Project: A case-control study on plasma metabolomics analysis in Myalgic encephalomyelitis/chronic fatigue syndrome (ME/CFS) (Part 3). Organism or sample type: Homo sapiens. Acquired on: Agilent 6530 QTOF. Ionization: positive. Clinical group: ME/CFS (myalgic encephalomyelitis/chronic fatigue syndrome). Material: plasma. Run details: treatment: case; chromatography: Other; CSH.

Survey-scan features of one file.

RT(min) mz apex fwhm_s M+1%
10.48 697.591 6.4e3 4 51
10.48 772.681 5.9e3 11 73
10.48 194.117 4.7e3 30 -
10.48 914.680 2.5e3 3 -
10.49 350.254 3.8e3 11 -
10.49 914.789 2.8e3 6 -
10.49 857.760 2.8e3 6 -
10.49 385.348 2.3e3 9 -
10.49 195.122 5.4e3 16 -
10.49 275.276 3.8e3 16 -
10.49 368.423 2.3e3 7 -
10.50 995.658 3.8e3 7 54
10.50 566.939 2.9e3 4 -
10.51 897.721 5.0e3 7 -
10.51 908.780 4.3e3 4 -
10.51 976.827 3.5e3 16 98
10.52 239.149 2.7e3 6 -
10.53 883.760 3.6e3 6 -
10.53 258.097 3.5e3 6 -
10.53 165.113 3.1e3 21 -
10.53 134.098 3.0e3 13 -
10.53 778.602 2.6e3 4 -
10.54 963.715 5.0e3 7 78
10.54 978.827 3.9e3 8 34
10.54 811.761 2.5e3 6 -
10.54 941.820 5.7e3 6 -
10.54 938.805 5.0e3 8 87
10.54 974.890 4.4e3 9 -
10.55 921.732 6.5e3 6 69
10.57 718.646 2.8e3 6 71
10.57 983.872 2.8e3 4 -
10.57 524.882 2.2e3 4 -
10.58 381.288 3.7e3 6 -
10.58 256.818 3.8e3 3 -
10.59 559.949 5.6e3 21 -
10.59 254.242 3.4e3 8 -
10.59 281.162 2.3e3 3 -
10.60 453.228 5.0e3 5 30
10.60 383.359 3.8e3 5 -
10.60 252.227 3.6e3 4 -
10.60 762.705 2.3e3 4 -
10.60 323.195 2.2e3 4 -
10.61 810.753 6.6e3 10 62
10.61 371.358 3.2e3 5 -
10.61 258.101 2.4e3 10 -
10.62 838.776 8.9e3 6 -
10.62 841.726 5.4e3 6 -
10.62 413.265 5.3e3 20 -
10.62 736.695 4.5e3 12 72
10.62 842.744 4.2e3 4 50
10.62 256.820 3.7e3 14 -
10.62 861.773 2.9e3 6 -
10.62 302.148 2.8e3 6 -
10.62 269.244 2.5e3 4 -
10.63 680.635 8.1e3 6 64
10.63 750.709 7.3e3 13 57
10.63 187.060 6.7e3 17 -
10.63 983.881 3.1e3 9 -
10.63 869.742 2.4e3 2 -
10.63 708.659 2.4e3 5 -
10.63 904.829 8.8e3 5 -
10.63 668.631 8.3e3 8 -
10.63 922.859 4.8e3 6 -
10.63 736.691 4.2e3 4 -
10.63 524.879 2.5e3 12 -
10.63 722.680 2.5e3 13 -
10.63 214.092 2.2e3 4 -
10.64 738.711 5.3e3 6 56
10.65 654.617 5.9e3 7 60
10.65 435.320 4.6e3 13 -
10.65 724.697 4.0e3 7 56
10.65 999.906 2.8e3 5 -
10.66 238.211 3.7e3 15 -
10.66 968.857 3.7e3 13 -
10.66 878.820 3.1e3 4 -
10.66 839.781 2.7e3 8 -
10.67 921.868 8.0e3 4 -
10.67 302.144 3.8e3 13 -
10.67 842.734 3.3e3 3 -
10.67 669.637 3.1e3 8 -
10.67 949.877 3.0e3 8 -
10.68 300.147 4.4e3 3 -
10.68 710.678 2.6e3 7 58
10.68 450.352 2.4e3 4 -
10.68 281.254 2.4e3 4 -
10.68 135.083 7.6e3 19 -
10.68 974.898 6.4e3 9 -
10.69 893.768 9.3e3 9 -
10.69 931.802 6.9e3 4 -
10.69 752.721 4.0e3 11 63
10.69 1023.914 3.6e3 9 -
10.69 560.949 2.6e3 23 -
10.69 393.290 2.6e3 6 -
10.69 254.823 2.3e3 12 -
10.70 236.167 4.9e3 13 -
10.70 136.064 3.2e3 7 -
10.71 765.578 5.5e3 44 -
10.72 551.927 4.2e3 19 -
10.72 1037.925 3.5e3 7 -
10.72 1036.924 3.3e3 7 -
10.72 533.908 3.2e3 13 -
10.72 548.925 3.1e3 13 -
10.72 269.250 3.0e3 7 -
10.72 254.240 2.9e3 6 -
10.73 1022.908 5.7e3 8 -
10.73 955.840 3.4e3 12 -
10.73 592.954 2.8e3 7 -
10.73 978.838 2.6e3 5 -
10.73 414.270 2.6e3 3 -
10.73 914.819 9.2e3 12 -
10.73 453.228 6.9e3 9 -
10.73 523.881 5.6e3 107 -
10.73 436.327 2.6e3 8 -
10.73 494.404 2.6e3 4 -
10.73 978.853 2.4e3 16 -
10.73 205.185 2.3e3 10 -
10.73 521.894 2.3e3 10 -
10.75 535.913 4.8e3 21 48
10.75 426.200 3.9e3 13 -
10.75 252.226 3.2e3 9 -
10.75 199.174 2.9e3 3 -
10.75 167.152 2.3e3 6 -
10.76 397.381 3.9e3 6 -
10.76 140.904 2.7e3 12 -
10.76 200.074 2.5e3 16 -
10.77 520.886 5.7e3 20 -
10.77 764.726 3.3e3 3 64
10.77 778.743 2.6e3 3 -
10.78 197.177 9.0e3 17 -
10.78 300.144 4.8e3 5 -
10.78 338.091 4.7e3 14 -
10.78 138.906 3.6e3 7 -
10.78 440.220 3.3e3 2 -
10.78 896.844 2.6e3 5 -
10.79 695.147 5.2e3 21 -
10.80 136.069 2.6e3 3 -
10.81 931.792 6.7e3 3 -
10.81 254.246 2.6e3 4 -
10.82 464.373 6.0e3 6 -
10.82 695.654 4.9e3 11 -
10.82 896.862 4.5e3 4 -
10.82 230.142 3.9e3 3 -
10.82 178.120 3.1e3 4 -
10.82 753.731 2.5e3 3 46
10.83 829.735 6.1e3 5 -
10.83 1688.512 4.4e3 5 118
10.83 381.285 3.7e3 14 -
10.83 979.847 2.9e3 15 -
10.83 506.422 2.4e3 7 -
10.83 871.723 6.0e3 8 -
10.83 997.685 3.9e3 6 70
10.83 272.261 2.4e3 5 -
10.83 159.033 2.4e3 10 -
10.83 187.063 2.2e3 2 -
10.84 964.905 2.7e3 3 -
10.85 872.747 4.2e3 7 -
10.85 1690.517 3.4e3 5 47
10.86 671.648 8.0e3 7 -
10.86 937.891 4.2e3 7 -
10.86 913.710 3.6e3 5 -
10.86 1022.978 3.2e3 3 -
10.86 999.683 3.2e3 7 -
10.86 873.765 2.6e3 5 -
10.87 663.460 8.4e3 8 36
10.87 258.101 3.8e3 6 -
10.87 577.527 3.7e3 4 41
10.87 283.262 3.0e3 8 -
10.87 968.797 2.5e3 3 -
10.87 869.804 2.2e3 4 -
10.88 651.614 4.7e3 6 52
10.88 195.122 4.5e3 10 -
10.88 858.763 3.9e3 5 66
10.88 205.189 3.3e3 3 -
10.88 885.793 2.7e3 5 -
10.88 979.837 2.7e3 8 87
10.88 300.150 6.9e3 7 -
10.88 989.933 3.2e3 2 -
10.88 257.226 2.7e3 4 -
10.88 353.248 2.3e3 18 -
10.89 206.090 7.5e3 10 -
10.89 943.848 5.9e3 6 -
10.89 242.122 5.6e3 6 -
10.89 188.055 5.2e3 11 -
10.89 372.355 5.0e3 6 -
10.89 393.291 4.2e3 8 -
10.89 1055.646 3.2e3 7 79
10.90 965.745 4.8e3 6 71
10.90 150.027 4.6e3 8 -
10.90 664.462 4.2e3 9 -
10.90 243.211 2.8e3 4 -
10.90 912.874 2.7e3 3 -
10.91 300.287 4.9e3 17 -
10.92 642.620 9.5e3 7 48
10.92 945.866 7.7e3 6 -
10.92 695.646 5.3e3 6 66
10.92 689.566 4.0e3 6 -
10.92 281.165 3.3e3 4 -
10.92 666.619 3.2e3 17 -
10.92 178.122 2.7e3 5 -
10.92 383.325 2.3e3 5 -
